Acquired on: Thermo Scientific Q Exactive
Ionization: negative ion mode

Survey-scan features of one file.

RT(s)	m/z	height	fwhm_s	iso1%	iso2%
560	286.141	1.3e5	6	-	-
560	145.061	1.2e5	8	-	-
560	77.015	1.1e5	9	-	-
560	175.024	8.0e5	10	-	-
560	98.024	3.1e5	24	-	-
560	294.094	1.7e5	8	-	-
560	203.103	1.5e5	5	-	-
560	259.119	1.5e5	7	-	-
560	177.040	1.5e5	7	-	-
560	123.902	1.3e5	49	-	-
560	196.072	3.6e5	8	-	-
560	164.139	2.5e5	5	-	-
560	206.030	1.5e5	7	-	-
560	206.049	1.4e5	7	-	-
560	197.082	1.0e5	6	-	-
561	144.030	7.7e5	10	-	-
561	261.028	5.3e5	6	-	-
561	344.098	5.1e5	7	14	-
561	173.081	4.9e5	6	9	-
561	350.109	4.8e5	7	-	-
561	306.040	3.1e5	6	-	-
561	317.048	3.0e5	6	-	-
561	139.051	3.0e5	6	-	-
561	250.068	2.9e5	7	-	-
561	215.067	2.4e5	7	-	-
561	108.029	1.9e5	8	-	-
561	575.142	1.5e5	5	25	-
561	313.086	1.4e5	6	-	-
561	319.094	1.3e5	7	-	-
561	454.197	1.3e5	5	-	-
561	274.111	1.2e5	3	-	-
561	227.067	1.1e5	11	-	-
561	126.019	3.0e5	11	-	-
561	675.095	2.6e5	5	25	-
561	129.092	2.0e5	215	-	-
561	342.083	1.7e5	7	-	-
562	158.020	3.1e5	7	-	-
562	99.045	3.0e5	6	-	-
562	131.043	1.0e5	2	-	-
562	165.019	3.9e5	7	11	-
562	101.061	3.2e5	8	-	-
562	164.006	2.1e5	2	-	-
562	173.093	4.6e5	8	-	-
562	221.066	3.1e5	7	-	-
562	339.048	2.1e5	7	-	-
562	145.050	2.0e5	13	-	-
562	436.969	1.9e5	4	-	-
562	239.095	1.4e5	5	-	-
562	475.189	1.1e5	6	-	-
563	135.030	3.8e5	42	-	-
563	105.019	3.6e5	8	-	-
563	181.029	2.2e5	8	-	-
563	112.040	1.4e5	17	-	-
563	295.050	2.1e5	11	-	-
563	99.926	1.4e5	13	-	-
563	259.073	1.4e5	6	-	-
563	497.172	1.2e5	7	-	-
563	165.040	1.1e5	18	-	-
563	238.089	1.1e5	6	-	-
563	333.043	1.1e5	6	-	-
563	199.969	6.5e5	8	-	-
563	105.989	3.9e5	3	-	-
563	279.094	3.4e5	8	12	-
563	158.939	1.9e5	11	-	-
563	131.035	1.4e5	9	-	-
564	171.066	1.8e5	10	-	-
564	254.015	5.9e5	54	-	-
564	73.029	4.7e5	14	-	-
564	115.076	3.3e5	59	-	-
564	127.076	1.2e5	14	-	-
565	322.069	3.2e5	10	-	-
565	131.138	1.4e5	6	-	-
565	105.989	3.7e5	12	-	-
565	197.808	1.2e5	15	-	-
566	155.865	1.3e5	18	-	-
566	132.900	2.3e5	10	-	-
566	187.097	2.2e5	9	-	-
567	135.894	5.1e5	12	-	-
567	164.005	1.8e5	3	-	-
567	73.029	4.7e5	3	-	-
567	101.061	3.6e5	6	-	-
567	194.905	1.8e5	10	-	-
567	117.928	1.1e5	12	-	-
567	87.045	2.5e5	145	-	-
567	164.139	1.9e5	5	-	-
567	83.025	3.3e5	2	-	-
567	153.868	2.0e5	21	-	-
568	119.947	3.3e5	4	-	-
568	137.892	1.7e5	11	-	-
568	164.140	1.3e5	2	-	-
569	94.925	2.5e5	4	-	-
569	124.984	1.6e5	20	-	-
569	73.029	5.1e5	5	-	-
570	85.999	5.1e5	3	-	-
570	119.947	4.0e5	2	-	-
570	83.025	3.3e5	2	-	-
570	92.928	4.3e5	6	-	-
570	101.061	3.5e5	2	-	-
571	94.925	3.0e5	2	-	-
571	131.138	2.3e5	15	-	-
571	130.043	1.3e5	4	-	-
571	357.109	2.5e5	13	-	-
571	170.079	1.5e5	28	-	-
572	242.078	4.1e5	24	-	-
572	83.025	3.1e5	10	-	-
572	228.064	1.4e5	28	-	-
572	95.980	1.0e5	25	-	-
572	143.071	1.2e5	340	-	-
573	119.947	4.3e5	3	-	-
573	294.179	2.5e5	58	8	-
573	131.139	1.9e5	5	-	-
573	164.140	1.2e5	3	-	-
573	164.006	1.1e5	6	-	-
573	173.056	4.3e5	10	-	-
573	265.074	1.8e5	66	-	-
573	85.999	4.5e5	4	-	-
573	106.041	1.8e5	2	-	-
573	284.167	1.2e5	13	-	-
573	155.034	1.2e5	11	-	-
574	128.035	3.6e5	24	-	-
574	76.970	1.9e5	39	-	-
574	156.001	1.3e5	114	-	-
574	86.024	1.1e5	105	-	-
574	227.201	1.0e5	91	-	-
574	89.024	6.9e5	4	-	-
574	255.233	6.8e5	209	-	-
574	132.093	4.8e5	28	-	-
574	283.264	3.9e5	198	-	-
574	101.061	3.5e5	6	-	-
574	250.111	1.6e5	21	-	-
574	329.152	1.5e5	31	24	-
575	92.928	5.4e5	9	-	-
575	173.004	5.0e5	28	-	-
575	283.163	7.4e5	17	-	-
575	261.181	5.6e5	17	-	-
575	188.046	5.0e5	19	10	33
575	268.122	3.8e5	21	-	-
576	199.170	1.9e5	199	-	-
576	166.064	1.4e5	14	-	-
576	223.028	1.1e5	19	-	-
576	94.925	3.6e5	8	-	-
576	175.001	1.9e5	26	-	-
576	113.060	1.0e5	34	-	-
577	81.045	1.2e5	2	-	-
577	128.999	1.1e5	10	-	-
577	73.029	5.0e5	2	-	-
577	184.927	2.1e5	23	-	-
578	221.990	7.5e5	19	-	-
578	196.994	1.1e5	29	-	-
578	155.911	1.1e5	16	-	-
578	379.030	1.0e5	12	-	-
578	116.928	4.5e5	9	-	-
579	343.053	6.9e5	18	-	-
579	106.041	2.0e5	2	-	-
579	96.960	1.5e5	16	-	-
579	89.024	6.3e5	144	-	-
579	157.123	5.7e5	314	-	-
579	119.947	4.9e5	4	-	-
579	213.093	2.0e5	26	-	-
579	182.930	3.8e5	25	-	-
579	130.036	1.2e5	4	-	-
579	115.040	3.4e5	4	-	-
579	101.061	3.3e5	7	-	-
579	96.969	2.3e5	30	-	-
580	73.029	5.2e5	4	-	-
580	120.016	1.3e5	76	-	-
580	171.139	2.6e5	318	-	-
580	215.014	1.1e5	37	-	-
581	236.105	1.0e5	57	-	-
582	208.934	2.6e5	27	-	-
582	267.090	1.4e5	58	-	-
583	83.025	3.3e5	3	-	-
583	119.947	4.4e5	2	-	-
584	131.042	1.7e5	7	-	-
584	143.107	3.8e5	314	-	-
584	121.944	1.7e5	27	-	-
584	162.839	1.5e5	12	-	-
585	116.928	2.6e5	11	-	-
585	73.029	5.2e5	4	-	-
586	160.841	1.2e5	22	-	-
586	119.947	5.0e5	8	-	-
586	282.084	4.5e5	41	-	-
586	156.990	3.2e5	8	-	-
586	235.072	1.1e5	22	-	-
587	94.925	3.7e5	6	-	-
587	211.946	2.0e5	27	-	-
587	131.137	1.4e5	8	-	-
587	92.928	5.2e5	10	-	-
587	167.021	4.7e5	7	-	-
587	115.040	3.5e5	7	-	-
587	130.043	1.8e5	2	-	-
589	164.058	1.3e5	24	-	-
589	101.061	3.1e5	3	-	-
589	350.109	2.5e5	12	-	-
589	200.019	2.1e5	9	-	-
591	101.061	3.2e5	4	-	-
592	256.059	1.5e5	56	-	-
592	131.042	1.4e5	31	-	-
593	183.963	1.5e5	8	-	-
594	181.966	4.2e5	10	-	-
